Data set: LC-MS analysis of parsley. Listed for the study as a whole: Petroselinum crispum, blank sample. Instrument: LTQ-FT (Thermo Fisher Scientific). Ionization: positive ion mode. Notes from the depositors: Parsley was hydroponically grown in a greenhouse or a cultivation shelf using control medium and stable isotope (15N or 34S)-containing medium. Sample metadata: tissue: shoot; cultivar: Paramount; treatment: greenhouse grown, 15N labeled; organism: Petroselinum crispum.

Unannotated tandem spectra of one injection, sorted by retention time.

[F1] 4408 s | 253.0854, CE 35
# m/e	Intensity
129.0249	66
150.9489	999
152.0168	43
184.9937	59
225.1327	91
238.0522	100

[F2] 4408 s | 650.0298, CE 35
# m/e	Intensity
352.1559	106
398.0065	999
524.1395	316
603.8863	206
617.2195	45
631.2097	74

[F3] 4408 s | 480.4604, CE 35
# m/e	Intensity
239.1230	172
280.9659	165
299.1920	223
334.3259	205
409.4738	234
419.3499	223
423.3052	188
444.6644	171
462.1460	253
463.3178	999

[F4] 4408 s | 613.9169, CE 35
# m/e	Intensity
324.9435	476
352.6873	676
360.9718	643
467.2458	367
509.2596	608
553.3683	528
582.6800	408
583.4011	433
595.2722	766
596.5247	999

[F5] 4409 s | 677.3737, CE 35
# m/e	Intensity
359.2983	373
471.4237	571
477.2964	378
497.1251	313
525.3092	328
543.3695	884
550.9343	609
559.2491	643
603.8007	313
658.9407	999

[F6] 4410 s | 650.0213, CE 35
# m/e	Intensity
308.0878	61
351.9191	100
397.9222	999
519.1559	43
524.2093	488
603.8940	211
631.2906	98

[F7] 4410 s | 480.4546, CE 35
# m/e	Intensity
225.1161	148
299.0911	480
305.2153	281
311.2544	283
371.0373	164
423.0924	360
437.0058	239
452.9189	339
462.3308	850
463.2762	999

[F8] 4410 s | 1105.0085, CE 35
# m/e	Intensity
306.8680	169
556.4426	410
705.6549	439
854.0750	999
940.4636	495
942.2706	709
1061.3362	451
1076.5117	499
1086.5228	453

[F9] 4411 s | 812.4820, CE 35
# m/e	Intensity
251.0900	762
278.9941	430
306.7992	424
322.8242	425
367.0434	532
454.8769	358
559.7006	999
650.6307	666
685.3989	530
794.5413	349

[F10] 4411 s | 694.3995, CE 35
# m/e	Intensity
354.2267	289
421.0869	164
442.9230	730
565.3045	253
568.9785	972
635.6323	209
651.5126	167
660.8575	266
662.8815	311
677.2797	999

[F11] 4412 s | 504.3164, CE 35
# m/e	Intensity
288.3344	338
350.0891	199
396.1200	822
400.1050	243
403.4743	219
447.1902	288
454.9622	219
457.4988	630
461.2372	956
486.3671	999

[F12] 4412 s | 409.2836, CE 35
# m/e	Intensity
289.0884	999
289.9653	127
294.0907	65
321.1802	109
345.0261	72
349.2388	183
351.2591	265
367.6919	89
390.3256	865
391.4204	844

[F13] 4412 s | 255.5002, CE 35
# m/e	Intensity
129.0084	86
129.9222	106
131.0770	82
150.9796	331
152.0117	652
152.9869	999
226.1758	60
227.0998	191
237.1013	175
240.1328	310

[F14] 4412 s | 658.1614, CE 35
# m/e	Intensity
325.1711	377
404.8665	249
406.0650	574
531.5983	561
597.3221	278
598.3144	839
599.2194	658
600.4396	317
639.5046	999
640.4374	436

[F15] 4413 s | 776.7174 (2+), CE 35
# m/e	Intensity
485.2523	402
506.7722	999
524.6722	559
542.1249	308
561.5272	329
634.9451	276
715.8172	303
730.3406	564
758.4067	993
759.1747	922

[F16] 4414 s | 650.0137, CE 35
# m/e	Intensity
352.1069	82
397.9758	999
524.1021	372
603.5336	53
604.1821	80

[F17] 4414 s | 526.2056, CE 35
# m/e	Intensity
253.2889	63
309.0386	89
341.2632	79
371.8749	75
399.1026	549
399.9517	999
406.4454	71
498.4731	90
507.2342	72
508.1996	158

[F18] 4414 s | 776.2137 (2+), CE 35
# m/e	Intensity
325.1545	349
337.0682	426
463.5001	286
509.3684	379
523.7206	999
549.4669	263
595.6611	276
630.3163	252
757.5938	400
758.4095	456

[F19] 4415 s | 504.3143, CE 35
# m/e	Intensity
217.9770	450
348.0701	313
408.0598	345
431.1935	729
432.4653	583
459.2226	369
460.1872	337
461.5443	999
471.1409	400
486.9840	343

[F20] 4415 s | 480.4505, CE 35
# m/e	Intensity
253.1943	220
298.3205	170
299.2893	928
393.3849	198
409.1889	237
418.4684	151
423.4286	411
453.1583	144
462.1566	556
463.2575	999

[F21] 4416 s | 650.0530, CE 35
# m/e	Intensity
311.0120	51
352.1445	105
397.9681	999
501.2629	86
519.2040	59
524.0898	683
603.9282	87
631.1666	41

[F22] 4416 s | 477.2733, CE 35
# m/e	Intensity
335.2529	999
459.3145	71

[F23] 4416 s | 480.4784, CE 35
# m/e	Intensity
253.2268	183
299.1251	213
318.9763	297
408.0627	188
421.3128	231
423.4215	232
444.2272	186
462.3250	552
463.2784	999
470.8250	215

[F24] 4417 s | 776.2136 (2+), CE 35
# m/e	Intensity
395.1210	335
467.5065	697
487.3813	285
509.7550	303
550.3699	349
570.2512	370
640.8505	518
715.7357	271
757.3777	999
758.3735	586

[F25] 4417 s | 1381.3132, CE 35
# m/e	Intensity
909.3557	76
952.5664	363
1075.2112	215
1214.0406	999
1218.0032	166
1219.3590	360
1226.3256	408
1234.8058	77
1254.7163	166
1260.1782	482

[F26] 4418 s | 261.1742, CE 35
# m/e	Intensity
144.9737	999
162.9549	939
205.0476	73
215.1220	87
243.1311	588

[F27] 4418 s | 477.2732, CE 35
# m/e	Intensity
335.2726	999
459.2501	57

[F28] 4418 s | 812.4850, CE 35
# m/e	Intensity
235.0675	306
278.8406	999
294.9997	232
322.9791	840
339.1075	332
467.1747	208
559.6145	331
565.2108	225
775.7385	421
794.4494	244

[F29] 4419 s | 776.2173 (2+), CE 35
# m/e	Intensity
379.2307	802
453.3758	851
469.2888	452
507.0953	481
565.1736	579
650.9496	476
743.1606	448
744.6202	999
758.4899	529
759.5544	725

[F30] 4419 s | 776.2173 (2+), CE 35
# m/e	Intensity
452.9969	272
469.4370	563
549.4129	319
550.2605	446
614.5113	336
714.9553	309
717.3450	403
730.7476	287
758.3422	999
795.9280	282

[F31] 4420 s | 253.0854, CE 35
# m/e	Intensity
128.9018	80
150.9976	999
152.0522	59
166.9737	43
197.1083	55
225.0710	109
238.1295	174

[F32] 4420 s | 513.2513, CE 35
# m/e	Intensity
239.1062	125
253.1637	999
255.2381	170
309.0166	132
397.4481	146
439.3018	178
453.4969	197
455.3521	179
469.2748	125
495.3870	338

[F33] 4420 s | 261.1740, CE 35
# m/e	Intensity
145.0328	999
162.9893	625
243.1304	514

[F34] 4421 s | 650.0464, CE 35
# m/e	Intensity
311.1297	107
315.1324	99
371.0964	103
397.2926	117
398.0681	999
501.1871	203
519.1919	272
524.1808	717
603.8323	147
631.1797	179

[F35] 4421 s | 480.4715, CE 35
# m/e	Intensity
281.0810	166
299.2185	999
305.1366	233
338.3079	288
345.3777	212
419.3039	192
422.3520	163
453.3708	134
462.2810	382
463.2865	505

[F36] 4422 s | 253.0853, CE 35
# m/e	Intensity
128.9741	68
151.0224	999
152.0728	71
197.0747	52
225.1639	56
238.0385	206

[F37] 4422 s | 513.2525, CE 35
# m/e	Intensity
180.9773	89
253.1523	999
267.1454	77
359.1696	91
383.2148	283
425.1840	148
439.3250	97
455.2009	200
482.9662	82
495.1855	300

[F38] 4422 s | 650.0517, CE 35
# m/e	Intensity
311.0985	135
371.2801	123
397.9490	999
501.2761	177
519.3648	356
524.0558	529
573.5610	80
603.9114	107
631.1467	82
632.4506	112

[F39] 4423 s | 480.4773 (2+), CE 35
# m/e	Intensity
299.2182	395
305.3447	252
336.3605	243
338.4116	156
390.1966	159
409.0235	275
419.3670	170
452.8233	363
462.2737	488
463.2171	999

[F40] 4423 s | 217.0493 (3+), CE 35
# m/e	Intensity
172.9936	147
201.9795	999

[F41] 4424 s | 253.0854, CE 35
# m/e	Intensity
128.9397	102
150.9057	999
152.0314	374
225.1201	62
226.0084	57
238.0837	73
239.1476	79

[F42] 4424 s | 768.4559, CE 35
# m/e	Intensity
235.0493	999
250.9927	724
263.0669	729
279.1261	390
306.9261	455
323.0182	737
389.2477	329
394.8992	376
498.4122	347
732.1744	475

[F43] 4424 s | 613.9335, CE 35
# m/e	Intensity
362.1503	648
412.9777	360
525.5944	473
539.2541	396
553.1774	938
554.3953	775
567.2407	485
583.4564	633
595.5103	999
596.4189	427

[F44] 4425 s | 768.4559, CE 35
# m/e	Intensity
235.2646	858
264.1410	558
278.9539	999
431.3801	426
453.4154	395
544.0262	390
569.5714	435
701.8194	477
709.3829	754
711.2468	534

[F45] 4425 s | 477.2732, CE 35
# m/e	Intensity
336.2693	999
460.2554	103

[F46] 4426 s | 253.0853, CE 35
# m/e	Intensity
129.0252	107
150.9655	999
152.0387	387
167.0571	61
225.1131	67
226.0366	41
238.0737	140
239.0859	99

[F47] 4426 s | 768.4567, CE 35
# m/e	Intensity
234.9799	398
250.9536	877
263.1227	319
278.9717	963
322.8700	999
367.0415	661
455.0614	462
499.2062	299
543.1447	408
750.3188	463

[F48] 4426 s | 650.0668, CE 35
# m/e	Intensity
311.1371	358
315.1212	237
371.2578	302
397.2975	226
398.0139	999
501.1878	599
519.1925	690
520.3034	230
524.1420	320
631.5889	290

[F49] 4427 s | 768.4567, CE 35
# m/e	Intensity
234.8678	588
252.2516	861
264.1106	999
279.1189	779
366.0867	543
535.4407	524
600.8659	699
661.0642	729
733.1790	764
751.1880	599

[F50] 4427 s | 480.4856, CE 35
# m/e	Intensity
239.1001	221
253.0543	179
299.2298	462
305.2032	179
338.3669	443
408.3826	173
448.1785	173
453.2110	194
462.4377	381
463.2789	999

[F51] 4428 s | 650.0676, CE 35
# m/e	Intensity
211.2673	142
311.1124	364
371.1937	388
397.3979	346
398.1415	987
501.2795	363
519.1216	999
524.1254	448
631.2490	164
632.0955	180

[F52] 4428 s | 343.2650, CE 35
# m/e	Intensity
307.2950	54
325.1852	999

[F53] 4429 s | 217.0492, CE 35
# m/e	Intensity
172.9870	149
201.9566	999

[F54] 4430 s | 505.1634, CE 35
# m/e	Intensity
253.0719	999
293.2120	141
301.0824	432
362.3864	144
417.0760	250
445.2890	329
447.3063	152
459.3746	237
486.1186	191
487.3112	990

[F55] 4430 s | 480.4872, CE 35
# m/e	Intensity
299.2653	642
305.1725	320
419.2161	155
420.3131	309
423.2643	214
436.9366	174
448.3394	177
453.2895	282
462.3619	791
463.1746	999

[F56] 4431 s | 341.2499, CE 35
# m/e	Intensity
135.0172	44
247.2939	50
323.1583	999

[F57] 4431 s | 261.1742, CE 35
# m/e	Intensity
144.9901	760
146.0394	999
162.9951	482
164.0704	759
202.1988	88
203.1243	51
206.1284	264
244.1127	666
247.1940	191

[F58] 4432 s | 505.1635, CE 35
# m/e	Intensity
253.0236	999
271.1737	91
301.2002	573
313.2225	101
417.1371	101
447.0522	109
459.1270	134
461.2372	136
486.5865	411
487.3794	807

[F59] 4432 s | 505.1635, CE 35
# m/e	Intensity
213.0732	227
254.3191	999
258.2593	289
282.2607	448
301.2323	286
302.2970	593
327.2686	340
463.5608	586
487.6560	259
488.2779	354

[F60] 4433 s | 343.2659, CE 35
# m/e	Intensity
325.1825	999
